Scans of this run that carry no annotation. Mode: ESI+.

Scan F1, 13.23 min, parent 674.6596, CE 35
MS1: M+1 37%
M/Z  rel_int (%)
88.0349  1.5
89.0595  4.4
91.0705  1.6
133.0860  3.3
237.7441  1.4
263.2964  1.8
295.2122  1.6
354.2190  1.8
368.3429  2.0
545.6653  1.6
549.9536  1.6
563.6761  1.6
643.3102  1.6
674.6608  100.0

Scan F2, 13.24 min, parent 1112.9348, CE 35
M/Z  rel_int (%)
122.1340  2.2
179.9488  4.0
258.0518  3.3
317.1353  3.4
582.4749  3.9
658.5203  5.4
990.9384  3.4
1069.6051  3.9
1091.9343  3.6
1094.9166  7.8
1112.9330  100.0

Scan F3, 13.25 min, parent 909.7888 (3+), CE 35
M/Z  rel_int (%)
173.4556  11.5
173.4650  14.7
177.1120  3.4
178.8311  3.4
266.0266  4.0
311.2522  3.6
362.8270  3.5
409.6898  3.4
495.7955  3.8
525.7546  4.5
729.7184  3.9
909.7859  100.0
1430.3844  4.7
1475.8344  5.5

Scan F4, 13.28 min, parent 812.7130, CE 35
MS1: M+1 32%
M/Z  rel_int (%)
138.9158  2.0
150.8825  2.7
201.0545  9.3
217.0496  15.6
228.8542  2.9
255.1018  9.7
257.1174  24.0
273.1124  100.0
356.3961  2.9
469.3326  5.1
487.3429  4.1
525.3942  34.1
543.4053  11.5
621.3668  3.4
697.9584  3.3

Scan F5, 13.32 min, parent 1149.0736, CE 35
M/Z  rel_int (%)
109.1009  16.0
136.9562  12.8
179.2325  14.4
265.2526  78.4
283.2633  100.0
347.9153  18.8
363.6678  17.6
491.4963  18.3
529.4977  38.2
720.5884  18.3
920.3164  21.2

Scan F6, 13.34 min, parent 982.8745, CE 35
M/Z  rel_int (%)
107.9135  48.4
142.1833  60.4
159.1077  80.0
173.1178  77.1
175.0779  93.8
210.9167  73.6
253.8564  81.1
281.7498  74.3
331.1272  96.3
526.3890  93.9
665.5418  93.3
840.4200  100.0

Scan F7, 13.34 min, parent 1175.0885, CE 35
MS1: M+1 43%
M/Z  rel_int (%)
196.1438  20.6
247.2433  23.4
265.2524  100.0
283.2632  70.1
289.2454  22.6
307.0448  22.0
309.0735  21.0
399.0183  24.9
519.1474  28.9
529.4988  48.7
547.5076  31.6
557.5315  40.1

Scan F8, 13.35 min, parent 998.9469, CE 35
M/Z  rel_int (%)
107.9272  53.6
111.0913  61.1
127.9300  55.0
128.8799  57.8
174.1261  67.6
195.0867  74.5
209.8536  75.8
209.9200  73.8
211.7575  78.6
236.7763  92.9
247.2906  83.6
385.2469  100.0
425.4413  86.6
592.5260  90.3

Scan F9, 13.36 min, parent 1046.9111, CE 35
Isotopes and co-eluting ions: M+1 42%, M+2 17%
M/Z  rel_int (%)
186.0581  45.4
188.8472  13.4
200.8884  10.9
201.8455  11.1
228.7363  11.4
340.2388  13.2
620.6361  14.1
910.7865  34.8
1046.9080  100.0

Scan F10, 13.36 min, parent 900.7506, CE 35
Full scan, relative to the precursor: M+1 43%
M/Z  rel_int (%)
93.0633  6.4
97.1185  5.6
157.0168  10.0
166.0172  8.5
214.9830  9.8
269.9569  9.8
303.2991  11.6
312.1007  12.1
424.1834  11.5
496.5423  12.6
522.8862  12.0
582.7096  11.6
601.5152  26.9
630.1548  12.9
638.8717  11.3
644.5114  12.0
653.0860  10.8
700.5598  12.3
751.1323  12.1
900.7492  100.0

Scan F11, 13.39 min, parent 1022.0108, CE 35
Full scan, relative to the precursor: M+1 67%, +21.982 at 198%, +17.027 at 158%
M/Z  rel_int (%)
111.1169  29.2
131.0490  50.4
132.0524  37.5
169.1241  20.5
173.0595  100.0
174.0632  42.7
186.0581  23.1
203.9979  20.9
212.9683  22.3
234.8793  22.6
298.9731  26.4
412.1949  23.6
444.3575  39.1
475.4849  25.0
490.7903  24.5
653.5577  32.8
704.2460  29.4
705.5693  54.3
706.5768  50.9
838.6525  38.2
885.7878  42.0
1022.0164  39.4

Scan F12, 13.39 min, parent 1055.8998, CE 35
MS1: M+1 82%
M/Z  rel_int (%)
260.2773  10.7
263.0695  11.5
271.0964  46.7
293.1535  11.1
306.3166  12.6
319.1330  45.3
337.1443  17.5
347.1273  29.2
349.2158  13.0
365.1394  31.4
375.1970  68.1
393.2058  16.2
405.2793  11.2
421.2014  96.0
431.2581  33.0
449.2707  16.1
477.2641  76.5
533.3273  52.1
639.9911  10.1
757.6127  38.7
785.6076  100.0
1038.0010  23.5

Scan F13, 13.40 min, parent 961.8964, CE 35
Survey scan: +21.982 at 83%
M/Z  rel_int (%)
100.1120  63.5
101.0356  36.1
131.9034  49.2
132.9999  56.9
148.0771  64.6
163.2000  52.0
236.0590  66.6
249.9339  75.6
296.8827  69.5
320.7039  72.9
350.6575  76.9
494.0594  89.0
805.6746  78.0
944.7983  100.0

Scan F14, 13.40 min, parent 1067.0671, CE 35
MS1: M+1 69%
M/Z  rel_int (%)
180.0294  19.6
192.8200  14.3
511.5089  32.4
585.5424  20.3
892.4431  18.1
911.5197  20.3
927.4348  26.2
1022.0094  100.0

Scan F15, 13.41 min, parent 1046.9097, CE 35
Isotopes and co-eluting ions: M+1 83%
M/Z  rel_int (%)
125.9150  18.5
137.8369  22.5
157.8190  23.2
171.1733  21.1
186.0579  100.0
345.8032  23.8
370.9002  24.2
477.8779  26.6
805.6097  26.0
910.7903  57.6
941.8685  28.9
1046.9077  99.8

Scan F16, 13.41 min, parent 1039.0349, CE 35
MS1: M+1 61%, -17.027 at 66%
M/Z  rel_int (%)
102.9124  6.6
150.8870  10.0
162.1199  9.6
188.9931  11.2
194.0029  12.6
197.1478  10.3
205.7702  10.6
297.2231  11.6
312.0886  12.5
324.8086  11.9
359.7914  16.1
527.8364  13.0
709.1300  15.5
917.4114  14.1
1024.0166  100.0

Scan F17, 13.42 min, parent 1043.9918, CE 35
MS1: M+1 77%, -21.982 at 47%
M/Z  rel_int (%)
108.0606  19.9
146.1071  28.6
246.8756  34.4
272.3301  37.3
343.7107  37.3
909.7850  100.0

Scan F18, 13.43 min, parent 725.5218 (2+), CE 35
M/Z  rel_int (%)
133.0859  50.0
134.0894  11.9
136.4663  5.8
144.4241  6.0
153.1277  6.9
159.9792  6.5
173.4574  100.0
173.4671  36.5
176.1088  7.9
177.1123  23.4
191.9373  8.5
202.7690  7.0
215.9257  6.6
299.3912  8.6
358.0886  9.2
426.7126  8.4
641.2913  9.0
718.5172  8.2
727.0256  15.3
782.2681  8.3
1009.2361  9.3

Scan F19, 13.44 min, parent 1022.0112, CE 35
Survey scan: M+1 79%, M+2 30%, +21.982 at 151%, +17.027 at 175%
M/Z  rel_int (%)
99.8623  23.6
119.9845  37.9
173.0598  46.7
176.7972  44.3
206.7707  41.2
225.0906  46.6
279.8469  55.1
304.3514  47.9
304.8352  42.5
307.7275  48.6
334.4038  46.3
365.7152  46.7
410.2613  45.4
488.0984  44.1
493.5010  64.2
857.4327  54.3
881.5664  50.6
1022.0140  100.0

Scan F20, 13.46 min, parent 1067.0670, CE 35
M/Z  rel_int (%)
114.0946  28.6
124.0423  31.0
136.1166  29.5
185.1756  35.0
202.2276  37.2
484.8440  44.5
491.4073  47.5
629.5809  48.6
630.4701  42.7
1023.0106  100.0

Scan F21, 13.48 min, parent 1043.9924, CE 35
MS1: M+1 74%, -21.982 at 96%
M/Z  rel_int (%)
115.9975  2.6
116.0019  2.9
117.0382  0.9
120.9592  0.9
129.0135  1.0
140.9125  1.1
182.8784  1.3
188.0157  1.4
260.2843  1.4
318.0256  1.4
511.5161  1.8
543.7726  1.5
649.4406  1.5
919.6898  1.7
1026.1486  1.6
1043.9926  100.0

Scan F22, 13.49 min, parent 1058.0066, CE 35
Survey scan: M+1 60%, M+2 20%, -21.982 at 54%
M/Z  rel_int (%)
245.8512  0.6
272.9630  0.6
295.2807  0.6
302.1418  0.5
312.3610  0.6
336.9979  0.6
1058.0073  100.0

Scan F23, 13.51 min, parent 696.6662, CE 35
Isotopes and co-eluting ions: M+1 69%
M/Z  rel_int (%)
89.0598  100.0
97.0059  61.5
114.0313  67.3
133.0862  60.7
311.3433  60.5
354.8520  67.8
354.8765  63.2
524.7183  60.8

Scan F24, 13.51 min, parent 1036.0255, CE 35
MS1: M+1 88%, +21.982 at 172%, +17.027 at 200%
M/Z  rel_int (%)
112.9561  55.8
217.8586  70.1
363.2219  70.8
851.1024  73.7
890.1113  83.1
1036.0249  100.0

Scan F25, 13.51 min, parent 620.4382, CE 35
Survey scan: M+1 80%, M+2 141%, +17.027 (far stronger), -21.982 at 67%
M/Z  rel_int (%)
80.9334  19.3
89.0596  63.3
113.1093  21.8
133.0858  66.0
145.9152  20.9
147.9635  25.3
177.1122  21.9
227.2006  29.2
233.1906  34.3
277.2162  61.9
490.9942  22.9
491.2863  28.9
603.4124  61.9
620.4391  100.0

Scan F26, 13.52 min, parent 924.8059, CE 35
M/Z  rel_int (%)
106.0387  10.0
109.1320  9.6
113.9667  10.1
119.0006  11.6
122.0442  9.6
133.0705  10.8
133.0859  25.7
135.9088  9.9
136.0714  12.3
152.8357  12.2
170.0481  13.7
353.3242  14.2
380.2082  15.8
579.7543  20.5
924.8060  100.0

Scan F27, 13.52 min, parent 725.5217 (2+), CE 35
M/Z  rel_int (%)
133.0858  26.1
138.3756  7.4
145.6588  7.0
146.8164  7.5
158.4383  6.8
173.4564  100.0
173.4660  71.8
175.8755  8.6
177.1124  21.6
185.4668  9.2
199.1250  14.0
214.3298  7.8
215.9623  10.1
225.1228  7.7
245.0764  10.3
331.8717  10.4
379.5223  10.2
559.0991  9.5
718.0075  12.1
727.0281  16.3
942.0982  9.5

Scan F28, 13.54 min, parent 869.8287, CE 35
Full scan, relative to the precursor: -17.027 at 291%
M/Z  rel_int (%)
95.0855  34.2
121.0643  46.4
206.9866  60.2
249.0517  63.8
379.8389  65.8
487.6921  78.5
563.0453  74.1
584.1450  69.7
869.8244  100.0

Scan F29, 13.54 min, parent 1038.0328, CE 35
M/Z  rel_int (%)
123.8403  41.7
133.0860  100.0
153.9890  50.4
180.1698  55.3
202.8513  49.7
311.2008  64.6
322.1259  66.2
433.1402  61.0
551.4921  80.5
627.4045  63.8
635.7029  65.6
902.4897  61.0

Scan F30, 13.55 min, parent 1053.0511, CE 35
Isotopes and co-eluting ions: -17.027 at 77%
M/Z  rel_int (%)
108.9657  28.8
166.1768  43.4
326.2051  46.3
363.4072  47.2
599.2277  47.7
779.6681  47.1
1038.0266  100.0

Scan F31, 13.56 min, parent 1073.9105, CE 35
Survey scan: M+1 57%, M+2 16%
M/Z  rel_int (%)
118.9771  10.5
126.0378  11.1
161.0960  100.0
203.1071  26.0
217.1591  15.4
233.1537  50.9
235.1673  18.5
287.1661  15.7
420.7083  13.9
435.2523  19.9
465.6891  17.7
496.5822  15.9
529.4614  76.7
556.5403  13.5
686.9131  17.7
747.5585  28.3
1031.6885  15.3

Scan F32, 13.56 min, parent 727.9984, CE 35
M/Z  rel_int (%)
83.9355  22.7
89.0603  100.0
89.0808  20.4
105.0708  22.6
114.9226  24.6
133.0869  33.5
200.8900  21.6
471.7351  23.6
625.7900  23.8

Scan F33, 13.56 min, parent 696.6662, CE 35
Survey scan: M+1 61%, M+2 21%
M/Z  rel_int (%)
88.8894  77.6
89.0596  100.0
227.0569  87.1
297.1801  76.2
385.7774  83.4

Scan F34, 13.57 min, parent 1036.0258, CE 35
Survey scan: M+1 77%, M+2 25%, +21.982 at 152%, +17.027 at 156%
M/Z  rel_int (%)
150.8044  60.3
209.9371  77.4
325.8357  80.1
459.8837  100.0
624.7661  80.5
665.1248  87.1
814.5031  88.4

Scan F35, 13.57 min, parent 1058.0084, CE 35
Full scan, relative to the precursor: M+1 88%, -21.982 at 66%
M/Z  rel_int (%)
182.8826  1.0
198.2214  1.2
278.0755  1.4
593.2634  1.3
1058.0071  100.0

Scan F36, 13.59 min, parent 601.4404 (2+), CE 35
M/Z  rel_int (%)
120.8552  4.3
133.0858  28.8
133.9762  5.0
134.0893  6.7
135.5498  5.3
140.2282  5.3
151.0885  6.4
161.6935  5.9
173.4627  100.0
177.0398  5.3
177.1118  12.2
186.8372  7.2
193.1357  6.0
197.8665  6.7
210.2366  5.9
232.5779  6.4
327.2000  7.1
417.2607  11.1
585.4501  12.3
611.1147  8.5
727.9100  7.5

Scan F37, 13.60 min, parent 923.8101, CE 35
M/Z  rel_int (%)
113.1106  4.0
133.0857  23.3
138.0327  5.0
177.1121  15.2
190.1656  5.3
221.1385  9.7
311.3462  6.4
313.0138  6.0
385.3677  6.4
432.4448  6.4
462.5165  6.6
502.5718  6.8
619.5686  7.7
662.0532  8.3
823.7228  7.6
923.8029  100.0

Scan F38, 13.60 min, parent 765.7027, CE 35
M/Z  rel_int (%)
85.0795  1.3
110.9232  1.4
177.8697  2.2
229.0387  2.0
274.1363  2.3
337.1805  2.6
345.3853  2.5
525.0217  2.3
719.6251  2.5
751.0848  3.0
765.7023  100.0

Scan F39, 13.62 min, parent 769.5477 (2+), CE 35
M/Z  rel_int (%)
133.0859  100.0
173.4561  70.8
173.4659  59.1
177.1121  52.0
221.1383  32.2
243.1512  10.2
251.6646  10.0
294.8423  10.0
312.7488  10.3
330.2576  10.4
341.3425  16.3
385.3666  22.6
676.1619  10.8
761.0314  16.0
761.5346  17.1
769.5455  24.8
838.9394  10.7
916.5679  14.2
1011.4121  10.3
1049.6378  10.9
1199.9540  12.0
1213.8815  12.3

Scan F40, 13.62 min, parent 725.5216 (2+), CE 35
M/Z  rel_int (%)
133.0567  4.6
133.0859  33.6
139.1994  5.1
146.3169  4.8
163.7244  6.3
167.1386  8.1
173.4609  100.0
177.1122  15.4
215.8470  6.9
297.0591  6.6
309.1926  7.6
328.9143  7.2
404.4388  6.8
491.5079  7.1
621.0858  7.0
716.0114  6.9
716.5037  7.8
876.4299  7.6
1271.1837  9.2

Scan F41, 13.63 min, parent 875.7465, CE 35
M/Z  rel_int (%)
91.8827  11.0
110.0442  13.4
113.8662  14.7
165.0911  100.0
183.1781  21.1
198.1773  20.9
250.2420  20.5
425.4693  26.8
429.3742  72.2
449.0324  23.9
493.8033  22.5
576.5074  32.1
602.5251  27.3
786.5151  23.7
849.5324  26.3

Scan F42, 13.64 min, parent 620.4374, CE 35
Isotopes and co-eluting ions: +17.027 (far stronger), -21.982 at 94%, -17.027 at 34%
M/Z  rel_int (%)
89.0596  54.8
121.0648  14.2
133.0858  29.1
177.1122  10.9
233.1898  15.8
277.2160  26.9
290.2578  11.2
298.1253  10.2
321.2424  13.5
549.5167  10.7
603.4109  58.3
620.4410  100.0

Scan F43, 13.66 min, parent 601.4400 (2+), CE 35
M/Z  rel_int (%)
122.5855  5.0
128.2103  5.9
128.5375  5.8
129.0465  6.2
133.0858  36.4
134.0893  11.2
163.1903  6.7
171.6739  8.2
173.4543  29.8
173.4638  100.0
177.1121  11.2
201.4686  7.0
243.1517  7.0
372.2913  7.8
417.2605  17.6
552.1629  8.5
1107.7305  8.6

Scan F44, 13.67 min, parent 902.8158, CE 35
M/Z  rel_int (%)
95.0854  4.2
97.1009  4.0
103.9313  3.7
131.9308  4.9
133.0859  6.4
175.1796  5.4
186.0073  6.2
201.0594  5.3
235.7751  6.1
279.2636  6.0
603.5346  100.0
648.0088  7.9

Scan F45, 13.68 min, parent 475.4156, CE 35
M/Z  rel_int (%)
107.0490  100.0
149.0598  51.1
169.9203  19.8
355.1278  21.1

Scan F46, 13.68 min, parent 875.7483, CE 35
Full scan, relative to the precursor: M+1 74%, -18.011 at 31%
M/Z  rel_int (%)
95.0852  3.0
98.0761  2.8
161.0515  3.7
165.0910  100.0
205.1227  5.9
210.0247  5.0
220.9284  4.4
429.3732  64.2
447.3839  17.4
494.3457  4.9
576.5083  8.1
654.0917  5.3
761.4802  4.9

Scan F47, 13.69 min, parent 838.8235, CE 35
M/Z  rel_int (%)
103.0387  26.1
330.7407  34.0
332.0287  38.5
454.4226  39.5
551.5414  100.0
565.5146  71.2

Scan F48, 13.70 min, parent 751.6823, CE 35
M/Z  rel_int (%)
87.0262  2.2
95.0854  3.9
97.1010  2.9
109.1010  2.6
445.4757  3.3
477.4494  13.6
479.4657  4.2
495.4172  2.6
495.4600  100.0
539.8051  2.0
751.6807  2.4

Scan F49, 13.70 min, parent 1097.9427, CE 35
M/Z  rel_int (%)
106.0099  1.8
121.9918  2.2
121.9967  2.5
128.8446  2.1
133.0857  3.2
172.8904  2.9
197.0731  2.4
226.8517  2.5
337.7265  2.8
373.8348  3.0
659.0793  3.1
1059.0637  3.4
1079.9258  5.9
1097.9402  100.0

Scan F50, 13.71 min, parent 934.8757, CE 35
M/Z  rel_int (%)
188.1920  72.6
192.9334  74.2
206.9122  79.3
249.0222  71.4
323.2075  100.0
473.9646  88.0
487.0701  84.4
497.4565  99.4
502.5213  94.7

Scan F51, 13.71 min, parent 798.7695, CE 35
M/Z  rel_int (%)
96.1272  1.2
116.1324  1.5
123.9400  1.4
135.0695  2.0
138.0971  1.5
143.1553  1.4
221.9290  2.0
329.0443  2.4
497.4596  2.2
737.6641  2.8
798.7680  100.0

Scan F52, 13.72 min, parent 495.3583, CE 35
M/Z  rel_int (%)
74.8219  8.2
81.5642  8.5
89.0596  22.3
112.5837  9.1
128.5772  7.6
134.4495  9.7
145.3914  9.8
173.4606  100.0

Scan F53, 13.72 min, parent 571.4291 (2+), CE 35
M/Z  rel_int (%)
132.3456  9.1
133.0858  52.7
134.0894  13.6
147.7003  9.9
168.9186  8.9
173.4549  43.7
173.4645  100.0
177.1121  22.8
197.8101  9.4
237.5165  9.7
371.2280  19.0
372.2320  21.0
373.2329  15.2
555.4371  38.8
573.3632  47.2
589.1317  11.4
597.6389  9.9
598.8341  10.7
643.3843  10.7
727.2158  13.6
727.4094  10.6
886.7010  11.9

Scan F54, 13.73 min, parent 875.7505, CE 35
M/Z  rel_int (%)
91.9417  2.3
122.1365  3.0
143.1899  4.3
153.9269  4.0
165.0909  100.0
170.1594  3.6
171.8186  4.3
194.1001  4.3
429.3735  32.5
447.3843  22.2
471.3177  4.9
578.5244  5.7
602.5252  5.5
643.9928  5.8

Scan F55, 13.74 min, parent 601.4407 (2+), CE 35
M/Z  rel_int (%)
120.8525  9.7
123.4902  9.8
133.0858  55.2
146.8353  10.2
147.3237  10.8
147.3428  15.8
147.3527  36.5
147.3632  37.4
147.3724  20.0
147.3814  12.7
147.4192  10.8
173.4608  100.0
177.1122  19.8
188.4606  12.9
232.1289  15.7
244.6979  10.7
326.3631  13.4
381.4739  13.1
404.1828  15.3
417.2596  17.5
473.2915  15.6
603.4821  14.9

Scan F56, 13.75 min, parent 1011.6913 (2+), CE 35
M/Z  rel_int (%)
166.1261  5.6
173.4593  100.0
188.5739  6.2
194.1318  4.9
280.6612  6.3
311.6938  5.9
316.7661  5.9
663.9885  7.2
730.6749  6.7
1379.7368  7.7
1503.2421  8.1

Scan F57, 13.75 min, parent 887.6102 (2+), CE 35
M/Z  rel_int (%)
156.1717  10.2
160.9352  9.3
162.0302  8.9
173.4591  100.0
175.4084  10.2
254.6716  12.1
270.1841  11.3
541.8660  10.8
546.9918  14.4
589.5579  15.7
591.5700  32.6
611.2237  11.0
1449.5981  13.6
1603.0569  14.8

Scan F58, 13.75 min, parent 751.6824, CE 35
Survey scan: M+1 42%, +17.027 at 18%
M/Z  rel_int (%)
95.0855  3.5
97.1010  2.6
109.1011  4.1
246.0199  2.5
266.9098  2.4
282.1279  2.4
289.1347  2.5
391.9656  2.6
477.4489  9.6
495.4602  100.0
629.8358  3.3
708.0661  2.4
737.1747  2.9
737.6141  2.5
751.6851  4.3

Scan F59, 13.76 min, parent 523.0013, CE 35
M/Z  rel_int (%)
77.8921  61.9
89.0598  100.0
133.0860  73.1
153.1180  54.0
172.1865  53.3
251.9315  56.3
311.9599  56.8
349.3480  64.0

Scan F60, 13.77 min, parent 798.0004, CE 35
M/Z  rel_int (%)
89.0596  61.6
95.0263  42.5
133.0861  65.6
182.8212  81.8
188.0726  82.2
227.2014  100.0
269.2292  75.0
523.3344  74.7
682.4839  89.7
727.4579  78.8

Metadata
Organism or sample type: Homo sapiens
Instrument: Obitrap ID-X Tribrid
Run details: decomposition stage: Skeletonised; method: reversed-phase C18, positive ESI, lipidomics; time: 834 days post-mortem; material: tibial bone; clinical group: deceased body donor
Title: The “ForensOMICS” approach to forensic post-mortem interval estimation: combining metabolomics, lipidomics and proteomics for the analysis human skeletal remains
